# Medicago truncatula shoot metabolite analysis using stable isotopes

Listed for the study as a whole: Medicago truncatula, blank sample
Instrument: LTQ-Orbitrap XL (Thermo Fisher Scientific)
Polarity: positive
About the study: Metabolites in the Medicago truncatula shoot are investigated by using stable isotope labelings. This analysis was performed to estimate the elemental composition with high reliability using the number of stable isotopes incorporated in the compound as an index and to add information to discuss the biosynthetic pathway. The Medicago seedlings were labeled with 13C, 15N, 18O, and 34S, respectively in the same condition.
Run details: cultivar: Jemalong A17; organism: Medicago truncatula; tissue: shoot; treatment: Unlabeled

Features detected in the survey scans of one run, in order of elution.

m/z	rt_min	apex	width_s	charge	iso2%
488.272	45.79	2.6e5	50	2	-
595.473	45.94	1.8e5	51	-	-
615.490	45.97	2.7e5	46	-	-
295.227	45.97	1.5e5	10	1	-
601.427	46.00	2.8e5	82	1	-
838.533	46.23	1.4e5	26	1	11
843.488	46.26	3.4e5	27	1	12
327.232	46.26	1.7e5	14	1	-
550.281	46.49	1.3e5	10	1	-
847.519	46.54	1.9e5	32	1	17
842.564	46.57	2.2e5	33	1	15
838.532	46.83	1.2e5	13	1	-
488.272	46.92	3.0e5	58	-	-
488.774	47.05	1.7e5	62	2	-
106.619	47.05	1.5e5	75	-	-
596.476	47.11	2.9e5	53	-	-
654.510	47.11	2.9e5	53	-	-
335.259	47.14	6.5e5	51	1	3
106.069	47.14	4.2e5	64	-	-
785.591	47.14	3.1e5	582	-	-
790.561	47.14	2.7e5	563	1	-
106.180	47.14	2.3e5	64	-	-
814.634	47.14	2.1e5	491	1	-
756.555	47.18	3.5e5	491	1	-
1070.856	47.21	1.2e5	36	-	-
595.473	47.24	6.9e5	53	-	-
711.497	47.24	2.3e5	555	1	12
982.648	47.27	2.8e5	45	1	22
655.514	47.30	1.4e5	51	-	-
760.577	47.33	5.1e5	484	1	3
616.493	47.33	1.4e5	49	-	-
279.160	47.43	2.3e5	11	1	-
686.522	47.43	1.3e5	34	1	10
841.472	47.68	2.8e5	16	1	14
836.517	47.68	1.7e5	12	1	-
845.504	47.82	1.5e5	16	1	-
751.295	47.91	1.4e5	13	1	-
829.509	48.00	1.5e5	11	1	-
771.506	48.00	1.3e5	11	1	-
841.472	48.13	2.5e5	15	1	-
383.259	48.13	1.6e5	15	1	-
843.489	48.20	1.9e5	11	1	-
633.401	48.29	2.2e5	28	1	10
651.412	48.32	2.1e5	28	1	-
718.548	48.47	4.4e5	31	1	10
714.481	48.53	1.4e5	28	1	-
638.441	48.56	6.9e5	35	1	6
661.428	48.56	1.7e5	21	-	-
651.243	48.56	1.5e5	11	1	-
674.319	48.56	1.5e5	11	1	-
843.488	48.63	2.9e5	15	1	11
838.533	48.63	1.8e5	13	1	11
660.425	48.66	4.5e5	23	-	-
826.518	48.72	2.1e5	15	1	11
831.473	48.72	1.6e5	15	1	12
827.493	48.82	7.9e5	13	1	12
787.501	48.82	1.9e5	11	1	15
822.538	48.85	3.0e5	13	1	10
284.295	48.91	3.7e5	29	1	-
391.285	49.01	3.9e5	39	1	3
841.473	49.01	3.6e5	10	1	-
845.504	49.04	1.7e5	15	1	-
784.477	49.10	5.0e5	33	1	11
932.632	49.20	5.8e5	45	1	17
327.272	49.20	2.9e5	545	-	-
591.500	49.23	2.7e5	43	1	8
937.588	49.30	4.4e5	45	1	-
654.435	49.33	1.5e5	34	1	-
310.311	49.37	2.5e5	30	1	-
506.255	49.43	6.3e5	10	1	4
489.228	49.43	5.3e5	10	1	5
511.210	49.43	3.0e5	10	1	-
708.503	49.56	2.6e5	24	1	-
859.519	49.56	1.4e5	26	1	-
228.232	49.56	1.3e5	14	-	-
668.511	49.56	1.2e5	26	1	-
717.420	49.63	2.2e5	24	1	11
820.522	49.69	2.8e5	18	1	15
124.087	49.79	1.8e5	411	-	-
674.318	49.83	1.4e5	10	1	-
712.464	49.83	1.2e5	24	-	-
651.242	49.86	3.5e5	12	1	6
646.287	49.86	1.8e5	12	1	-
505.328	49.86	1.4e5	43	-	-
337.144	49.86	1.3e5	14	-	-
509.280	49.89	2.2e5	45	-	-
655.398	49.89	1.5e5	28	1	-
487.298	49.96	2.1e5	42	-	-
861.535	49.96	1.8e5	38	-	-
615.405	49.96	1.6e5	30	1	-
504.325	50.02	4.6e5	45	-	-
639.403	50.02	3.6e5	29	1	11
599.411	50.02	2.6e5	35	1	-
617.421	50.02	1.3e5	32	1	-
838.532	50.09	1.2e5	34	1	-
843.488	50.12	3.4e5	36	1	9
361.253	50.12	1.5e5	14	1	-
799.534	50.16	6.1e5	39	1	15
615.499	50.16	2.2e5	43	-	-
794.579	50.23	8.3e5	37	1	13
667.178	50.23	1.2e5	27	1	29
730.246	50.27	2.6e5	27	1	29
986.606	50.41	4.5e5	21	1	16
991.562	50.41	2.7e5	21	1	17
714.508	50.41	2.4e5	221	1	-
763.462	50.44	2.8e5	19	1	11
462.443	50.48	3.7e5	33	1	4
758.507	50.48	1.9e5	21	1	13
829.509	50.58	5.8e5	22	1	13
824.553	50.58	2.7e5	24	1	16
690.508	50.58	1.8e5	200	-	-
693.420	50.58	1.6e5	26	1	45
985.385	50.61	1.5e5	12	1	21
939.550	50.68	4.2e5	34	1	22
729.527	50.71	1.4e5	183	-	-
970.612	50.75	2.0e5	18	1	16
975.567	50.75	1.9e5	20	1	21
843.488	50.75	1.8e5	18	1	-
367.264	50.78	1.3e5	12	1	-
688.464	50.85	1.2e5	32	-	-
795.503	50.85	1.2e5	27	1	-
726.480	50.91	3.0e5	19	1	11
790.549	50.91	1.5e5	28	1	12
731.435	50.94	4.1e5	17	1	11
954.617	50.94	1.4e5	27	1	-
685.437	51.00	2.9e5	81	-	-
629.275	51.04	1.3e5	23	1	-
721.454	51.10	2.9e5	15	1	16
766.512	51.10	1.8e5	15	1	-
703.443	51.10	1.2e5	11	1	-
681.485	51.22	2.1e5	93	-	-
336.327	51.22	1.2e5	26	1	-
845.504	51.29	2.0e5	46	-	-
840.549	51.32	2.5e5	46	1	13
617.421	51.32	1.3e5	14	-	-
663.455	51.36	2.9e5	87	1	14
728.524	51.36	2.9e5	216	-	-
618.430	51.36	1.6e5	12	-	-
763.519	51.36	1.4e5	97	1	-
806.543	51.42	2.0e5	20	1	-
680.482	51.46	4.8e5	95	-	-
353.121	51.46	1.4e5	12	-	-
450.322	51.49	3.9e5	14	1	-
647.451	51.49	2.7e5	18	1	9
427.246	51.49	1.9e5	12	1	-
973.552	51.52	2.2e5	26	-	-
790.548	51.52	1.8e5	26	1	9
681.435	51.56	1.6e5	22	1	-
245.227	51.59	1.8e5	14	1	-
263.237	51.62	4.0e5	14	1	-
686.440	51.62	1.4e5	73	-	-
592.549	51.62	1.4e5	14	1	-
375.269	51.65	7.0e5	12	1	3
985.385	51.65	1.4e5	12	1	-
974.555	51.65	1.3e5	22	1	-
968.596	51.69	2.1e5	22	1	-
806.579	51.72	1.2e5	18	1	-
783.503	51.76	6.2e5	22	1	11
599.468	51.76	2.2e5	20	1	13
570.510	51.93	1.3e5	25	1	-
393.280	51.96	6.2e5	12	1	-
754.546	51.96	3.8e5	29	1	-
336.327	52.03	1.9e5	16	1	-
502.390	52.03	1.2e5	19	-	-
865.364	52.03	1.2e5	14	1	-
852.585	52.06	2.8e5	22	1	14
789.516	52.06	1.2e5	27	1	17
716.605	52.13	3.0e5	76	-	-
908.409	52.17	1.3e5	15	1	-
280.264	52.20	2.8e5	17	1	-
885.332	52.20	1.9e5	15	1	20
679.420	52.20	1.4e5	11	1	-
930.617	52.24	2.2e5	26	1	18
450.322	52.27	3.3e5	13	1	-
717.609	52.27	1.4e5	100	-	-
506.422	52.27	1.3e5	18	1	-
935.572	52.31	1.7e5	24	1	17
483.346	52.31	1.2e5	15	1	-
693.529	52.39	6.2e5	41	1	-
695.545	52.39	3.1e5	37	1	8
733.479	52.39	1.9e5	37	1	-
688.574	52.39	1.9e5	192	1	-
706.585	52.39	1.8e5	142	-	-
655.553	52.39	1.6e5	156	1	-
711.540	52.42	2.9e5	41	1	-
427.246	52.53	1.6e5	26	1	-
924.272	52.64	1.6e5	45	1	-
683.451	52.64	1.3e5	17	1	-
822.538	52.68	8.2e5	20	1	13
401.285	52.68	1.8e5	18	1	-
850.569	52.68	1.2e5	20	1	-
554.177	52.75	4.5e5	13	1	24
371.102	52.75	2.0e5	13	1	17
688.537	52.79	4.0e5	25	1	9
956.633	52.79	2.4e5	23	1	16
961.588	52.79	1.9e5	23	1	-
710.519	52.79	1.4e5	27	1	-
669.420	53.06	1.5e5	13	1	-
664.465	53.06	1.2e5	13	1	-
827.493	53.27	3.1e5	17	1	11
822.538	53.27	1.3e5	19	1	-
570.511	53.30	1.6e5	36	1	7
1464.120	53.30	1.5e5	25	1	51
617.422	53.41	6.4e5	15	1	10
615.406	53.41	3.0e5	17	1	-
282.222	53.41	3.0e5	11	1	-
639.404	53.41	2.5e5	15	1	10
615.500	53.48	2.0e5	26	1	11
956.633	53.59	7.8e5	33	1	16
961.588	53.63	6.5e5	35	1	17
824.554	53.70	4.5e5	20	1	14
829.509	53.70	4.2e5	18	1	10
693.530	53.85	2.0e5	30	1	-
583.416	53.93	1.3e5	19	1	-
827.494	53.96	6.6e5	14	1	11
813.514	53.96	1.3e5	16	1	13
822.538	54.00	1.8e5	18	1	10
614.487	54.36	7.3e5	36	1	3
775.537	54.36	2.0e5	36	1	13
335.259	54.50	1.3e5	42	1	-
813.493	54.59	1.9e5	49	1	10
799.526	54.63	2.9e5	34	1	-
256.264	54.82	4.7e5	16	1	-
806.543	54.92	7.1e5	25	1	15
789.516	54.92	2.0e5	26	1	-
716.606	54.92	1.4e5	48	-	-
982.648	55.09	1.4e5	23	1	21
987.604	55.09	1.4e5	21	1	22
998.291	55.13	7.4e5	52	1	64
1026.322	55.13	2.5e5	50	1	77
586.505	55.23	1.4e5	23	1	-
265.253	55.26	1.2e5	16	1	-
1003.246	55.33	2.1e5	21	1	62
693.529	55.37	5.0e5	49	-	-
559.518	55.37	2.8e5	49	1	6
593.277	55.44	4.2e5	13	1	8
589.246	55.60	2.3e5	14	1	-
935.572	55.68	1.6e5	24	1	17
930.617	55.68	1.5e5	24	1	16
850.253	55.88	2.8e5	26	1	47
537.537	55.88	1.3e5	129	1	-
583.416	55.91	1.9e5	23	1	7
785.519	55.99	1.7e5	23	1	-
780.564	55.99	1.6e5	21	1	-
804.265	56.03	3.7e5	23	1	33
781.189	56.03	1.5e5	23	1	34
282.280	56.07	2.1e5	21	1	-
728.524	56.34	1.3e5	126	-	-
685.204	56.54	2.1e5	60	1	-
684.204	56.69	4.5e5	62	-	-
813.514	56.69	4.1e5	18	-	-
568.428	56.73	8.3e5	25	1	-
808.558	56.73	2.6e5	18	1	9
840.548	56.73	2.1e5	30	-	-
551.426	56.76	3.1e5	18	1	8
945.557	56.92	1.9e5	11	-	-
